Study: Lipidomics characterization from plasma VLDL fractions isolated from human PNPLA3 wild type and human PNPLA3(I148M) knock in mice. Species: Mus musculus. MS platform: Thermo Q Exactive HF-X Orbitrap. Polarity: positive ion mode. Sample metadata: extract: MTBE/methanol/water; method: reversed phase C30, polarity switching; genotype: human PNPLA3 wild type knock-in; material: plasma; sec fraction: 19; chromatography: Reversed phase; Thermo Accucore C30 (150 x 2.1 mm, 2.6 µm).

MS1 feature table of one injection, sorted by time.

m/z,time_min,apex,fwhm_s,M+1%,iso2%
257.1606,24.01,2.6e5,16,-,-
894.8850,24.02,5.5e5,8,-,-
241.0956,24.02,3.7e5,16,-,-
287.1465,24.02,3.0e5,16,-,-
327.0079,24.04,3.6e5,34,-,-
269.1604,24.04,3.2e5,14,-,-
967.0427,24.04,2.9e5,3,-,-
650.6344,24.04,2.7e5,18,-,-
542.4267,24.04,2.7e5,11,-,-
834.8464,24.04,2.6e5,8,-,-
554.5328,24.04,2.3e5,4,-,-
221.1011,24.05,3.6e5,33,-,-
483.2719,24.05,2.7e5,17,-,-
477.4784,24.07,3.7e5,43,-,-
204.1173,24.07,3.7e5,25,-,-
293.2697,24.07,3.4e5,46,-,-
873.8786,24.07,3.4e5,6,-,-
699.7130,24.07,3.2e5,57,-,-
210.1601,24.07,2.7e5,10,-,-
345.1885,24.07,2.6e5,8,-,-
735.6378,24.07,2.2e5,14,-,-
219.0857,24.07,2.2e5,11,-,-
995.0734,24.08,3.5e5,5,-,-
681.4839,24.08,2.9e5,8,-,-
309.1302,24.08,2.7e5,17,-,-
386.3414,24.08,2.5e5,10,-,-
221.1757,24.08,2.4e5,9,-,-
706.6964,24.08,2.3e5,4,-,-
739.7039,24.10,3.7e5,57,-,-
1140.1358,24.11,3.7e5,27,-,-
658.5102,24.11,3.3e5,34,-,-
265.1268,24.11,2.9e5,24,-,-
999.9799,24.13,4.0e5,15,-,-
280.1758,24.13,2.6e5,13,-,-
444.3237,24.13,2.6e5,7,-,-
1072.9426,24.14,3.1e5,35,-,-
979.0148,24.14,3.0e5,25,-,-
279.1813,24.14,2.8e5,15,-,-
287.1465,24.16,3.0e5,50,-,-
244.1403,24.16,2.6e5,5,-,-
1008.0509,24.16,2.4e5,10,-,-
1211.2183,24.17,4.0e5,36,-,-
301.1619,24.17,3.1e5,10,-,-
294.9388,24.17,2.9e5,5,-,-
806.8148,24.17,2.4e5,7,-,-
1156.1557,24.18,3.6e5,20,-,-
337.1599,24.18,3.2e5,7,-,-
734.7278,24.18,3.1e5,10,-,-
874.7860,24.20,3.6e5,48,-,-
425.3662,24.20,2.8e5,5,-,-
829.8001,24.20,2.6e5,12,-,-
970.0004,24.21,5.6e5,70,-,-
1023.1055,24.21,2.6e5,16,-,-
550.5400,24.21,2.5e5,5,-,-
270.1421,24.21,2.4e5,6,-,-
309.2031,24.21,2.3e5,5,-,-
685.6596,24.21,2.2e5,9,-,-
1014.9983,24.23,4.4e5,94,-,-
954.0077,24.23,2.9e5,26,-,-
248.1240,24.23,2.8e5,10,-,-
1100.0927,24.24,5.0e5,185,-,-
1085.0775,24.24,3.9e5,38,-,-
432.2382,24.24,3.4e5,10,-,-
1065.1228,24.24,3.3e5,17,-,-
815.7174,24.24,3.3e5,22,-,-
706.6967,24.24,2.7e5,17,-,-
1133.2236,24.24,2.6e5,5,-,-
752.6360,24.24,2.6e5,10,-,-
354.3365,24.26,3.9e5,37,-,-
249.1707,24.26,3.6e5,45,-,-
313.1616,24.26,3.4e5,10,-,-
248.1867,24.26,3.1e5,25,-,-
860.7648,24.26,2.8e5,14,-,-
295.2490,24.26,2.4e5,22,-,-
240.1704,24.26,2.3e5,10,-,-
1266.1329,24.26,2.3e5,10,-,-
321.2641,24.26,2.3e5,8,-,-
246.1205,24.26,2.2e5,12,-,-
786.6853,24.27,1.1e6,143,-,-
1050.1341,24.27,6.3e5,86,-,-
685.4361,24.27,5.5e5,128,-,-
670.6324,24.27,3.0e5,13,-,-
214.0896,24.27,2.9e5,15,-,-
1010.0686,24.27,2.6e5,5,-,-
873.8800,24.27,2.4e5,6,-,-
311.2555,24.27,2.3e5,8,-,-
739.5730,24.29,7.9e5,123,62,-
1007.0468,24.29,3.3e5,10,-,-
927.9221,24.29,3.2e5,11,-,-
351.3297,24.29,3.2e5,20,-,-
739.7039,24.29,3.1e5,18,-,-
996.0165,24.29,2.9e5,14,-,-
319.2841,24.29,2.4e5,9,-,-
406.3291,24.30,6.4e5,146,-,-
415.2113,24.30,4.6e5,147,-,-
204.1173,24.30,4.0e5,46,-,-
658.5104,24.30,3.6e5,54,-,-
774.7897,24.30,3.2e5,13,-,-
256.1755,24.30,3.2e5,57,-,-
1026.0651,24.30,3.1e5,8,-,-
